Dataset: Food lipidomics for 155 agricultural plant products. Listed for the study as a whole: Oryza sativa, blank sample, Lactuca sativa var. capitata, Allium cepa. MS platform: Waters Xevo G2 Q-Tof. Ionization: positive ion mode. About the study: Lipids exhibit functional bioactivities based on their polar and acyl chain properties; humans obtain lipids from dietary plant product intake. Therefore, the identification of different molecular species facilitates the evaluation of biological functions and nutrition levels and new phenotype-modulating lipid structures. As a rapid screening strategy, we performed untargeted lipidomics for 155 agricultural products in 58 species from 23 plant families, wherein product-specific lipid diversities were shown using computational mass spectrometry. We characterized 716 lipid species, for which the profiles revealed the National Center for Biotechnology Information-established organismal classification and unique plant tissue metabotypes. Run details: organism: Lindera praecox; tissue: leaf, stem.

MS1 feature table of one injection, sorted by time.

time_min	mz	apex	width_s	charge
1.62	301.217	6.8e2	5	-
1.62	599.405	6.5e2	2	-
1.63	515.326	5.4e2	2	-
1.63	249.187	3.3e2	5	-
1.63	564.351	1.7e3	4	-
1.63	331.227	7.0e2	6	-
1.63	538.314	6.8e2	3	-
1.63	515.315	6.7e2	2	1
1.63	522.346	4.2e2	2	-
1.63	855.458	4.2e2	1	-
1.63	129.103	3.8e2	1	-
1.63	600.421	3.6e2	2	-
1.64	385.152	7.8e2	2	-
1.64	201.165	4.1e2	5	-
1.64	170.133	3.2e2	6	-
1.64	221.191	1.2e3	3	-
1.64	188.962	7.5e2	5	-
1.64	329.163	4.6e2	1	-
1.64	177.053	4.2e2	2	-
1.64	285.335	3.7e2	4	-
1.64	355.159	4.9e2	4	-
1.64	339.306	4.7e2	6	-
1.64	376.327	4.6e2	2	-
1.64	547.358	3.8e2	3	-
1.64	602.437	3.7e2	1	-
1.65	478.289	6.1e2	3	-
1.65	170.129	5.5e2	13	-
1.66	873.486	1.5e3	5	-
1.66	529.212	8.4e2	2	-
1.66	222.222	4.4e2	1	-
1.66	221.154	2.9e2	2	-
1.66	171.149	7.3e2	2	-
1.66	301.209	6.4e2	2	-
1.66	181.122	4.6e2	6	-
1.66	197.002	3.6e2	8	-
1.66	149.022	3.4e2	5	-
1.66	630.226	3.4e2	7	-
1.67	872.477	1.2e3	4	-
1.67	615.398	4.4e2	2	-
1.67	266.123	3.5e2	3	-
1.67	291.230	3.5e2	4	-
1.67	237.178	3.1e2	2	-
1.67	874.486	6.6e2	7	-
1.67	199.166	3.2e2	4	-
1.68	585.420	7.7e2	10	-
1.68	188.958	7.4e2	17	-
1.69	171.152	5.1e2	7	-
1.69	518.319	4.6e2	3	-
1.69	890.476	3.5e2	3	-
1.70	441.299	7.1e2	4	-
1.70	111.093	5.3e2	3	-
1.71	129.102	5.0e2	4	-
1.72	401.157	6.0e2	5	-
1.72	601.408	5.9e2	9	-
1.72	479.284	4.4e2	4	-
1.73	410.284	8.3e2	3	-
1.73	331.102	7.2e2	3	-
1.73	478.277	5.1e2	4	-
1.73	643.248	4.7e2	6	1
1.73	599.406	4.1e2	7	-
1.73	629.234	4.0e2	5	-
1.73	391.259	3.3e2	4	-
1.73	610.255	3.0e2	9	-
1.74	584.298	1.8e3	4	1
1.74	602.425	3.9e2	6	-
1.74	856.465	3.0e2	8	-
1.74	618.422	1.3e3	4	1
1.74	149.132	9.7e2	12	-
1.74	329.106	8.7e2	5	-
1.74	188.964	3.9e2	8	-
1.75	329.101	7.2e2	4	-
1.75	600.402	6.2e2	5	-
1.75	601.436	5.2e2	7	-
1.75	219.178	4.4e2	3	-
1.75	163.147	3.6e2	5	-
1.75	445.332	3.4e2	4	-
1.75	177.061	3.2e2	3	-
1.76	643.232	4.6e2	5	-
1.76	221.193	4.4e2	9	-
1.77	121.102	1.3e3	6	-
1.78	174.130	1.1e3	5	-
1.78	149.136	7.2e2	5	-
1.78	556.443	6.4e2	4	1
1.78	331.234	4.5e2	5	-
1.80	518.332	1.3e3	6	-
1.80	566.253	1.0e3	7	-
1.80	266.119	8.3e2	6	-
1.80	620.398	5.1e2	5	-
1.80	522.266	4.3e2	8	-
1.80	602.445	3.5e2	5	-
1.80	181.124	3.4e2	4	-
1.82	165.056	1.4e3	8	-
1.82	532.347	1.2e3	7	-
1.82	672.422	4.8e2	7	-
1.82	609.275	3.9e2	9	-
1.84	219.104	8.4e2	5	-
1.84	468.384	6.4e2	5	-
1.84	179.069	5.2e2	4	-
1.84	620.423	3.6e2	11	-
1.84	602.415	3.3e2	6	-
1.85	1181.504	4.0e2	5	-
1.86	228.233	3.8e2	7	-
1.88	424.365	5.6e2	5	-
1.89	1227.462	1.4e3	5	-
1.89	135.119	4.0e2	8	-
1.91	121.102	7.0e2	5	-
1.91	647.221	6.2e2	6	1
1.91	645.215	4.4e2	5	-
1.93	618.430	6.4e2	8	-
1.93	190.961	4.4e2	9	-
1.93	199.169	4.0e2	9	-
1.93	599.397	3.1e2	7	-
1.94	621.266	1.5e3	7	-
1.94	454.292	1.3e3	7	1
1.94	275.160	9.7e2	8	-
1.94	349.275	6.7e2	5	-
1.96	335.257	1.3e3	6	-
1.96	609.251	9.4e2	4	-
1.96	351.256	6.2e2	5	-
1.96	446.366	5.9e2	3	-
1.96	595.287	5.7e2	4	-
1.96	123.118	4.6e2	6	-
1.96	287.235	3.6e2	5	-
1.97	373.233	1.2e3	3	-
1.97	171.150	6.3e2	5	-
1.97	585.380	4.4e2	3	-
1.97	219.175	3.3e2	9	-
1.97	190.953	9.7e2	3	-
1.97	151.043	6.8e2	4	-
1.97	602.428	4.6e2	6	-
1.99	612.316	1.3e3	4	-
1.99	149.933	8.4e2	11	-
1.99	617.417	6.1e2	3	-
1.99	423.261	5.0e2	4	-
1.99	128.108	4.1e2	3	-
2.00	376.274	7.4e2	3	-
2.00	233.079	5.6e2	4	-
2.01	370.294	1.3e3	5	-
2.01	516.335	1.2e3	5	1
2.01	566.250	6.9e2	6	1
2.01	163.150	3.8e2	8	-
2.01	702.470	1.8e3	6	-
2.01	318.209	7.8e2	4	1
2.01	371.295	6.5e2	4	-
2.01	523.298	4.0e2	2	-
2.01	163.154	4.0e2	5	-
2.02	331.229	7.5e2	10	-
2.02	520.337	6.6e2	4	-
2.02	566.237	6.2e2	6	-
2.02	481.299	5.0e2	5	-
2.02	686.441	4.3e2	2	-
2.02	603.448	3.9e2	3	-
2.02	502.329	3.6e2	2	-
2.02	237.183	3.4e2	12	-
2.02	559.374	1.4e3	4	-
2.02	376.265	1.0e3	3	-
2.02	498.353	5.9e2	2	-
2.02	329.175	4.4e2	3	-
2.02	170.131	4.1e2	8	-
2.03	560.386	1.3e3	2	-
2.03	599.414	6.5e2	5	-
2.03	385.162	5.8e2	2	-
2.03	546.373	5.3e2	4	-
2.03	197.000	3.1e2	3	-
2.03	601.427	1.2e3	4	-
2.03	700.456	1.1e3	1	-
2.03	857.500	5.7e2	7	-
2.03	634.427	5.5e2	3	-
2.03	621.279	5.1e2	2	-
2.03	149.024	4.6e2	7	-
2.03	207.161	4.1e2	3	-
2.03	275.164	3.2e2	3	-
2.04	559.363	1.2e3	2	-
2.04	519.349	9.6e2	3	-
2.04	201.167	6.5e2	2	-
2.04	640.441	3.7e2	2	-
2.04	533.376	3.6e2	2	-
2.04	502.321	3.4e2	1	-
2.04	501.335	1.2e3	2	-
2.04	188.960	7.4e2	13	-
2.04	691.396	4.0e2	4	-
2.04	332.231	3.7e2	4	-
2.04	600.428	2.9e2	4	-
2.05	385.175	5.1e2	1	-
2.05	872.486	4.5e2	3	-
2.05	391.321	5.2e2	2	-
2.05	219.176	4.1e2	5	-
2.05	874.501	3.4e2	6	-
2.06	620.437	1.3e3	3	-
2.06	856.489	6.0e2	7	-
2.06	621.450	3.9e2	3	-
2.07	518.418	1.2e3	4	-
2.07	686.440	1.1e3	2	-
2.07	190.958	6.7e2	21	-
2.07	703.487	5.2e2	2	-
2.07	251.183	4.2e2	3	-
2.07	607.241	3.4e2	3	-
2.08	602.436	9.4e2	4	-
2.08	199.175	3.4e2	3	-
2.08	415.318	3.0e2	3	-
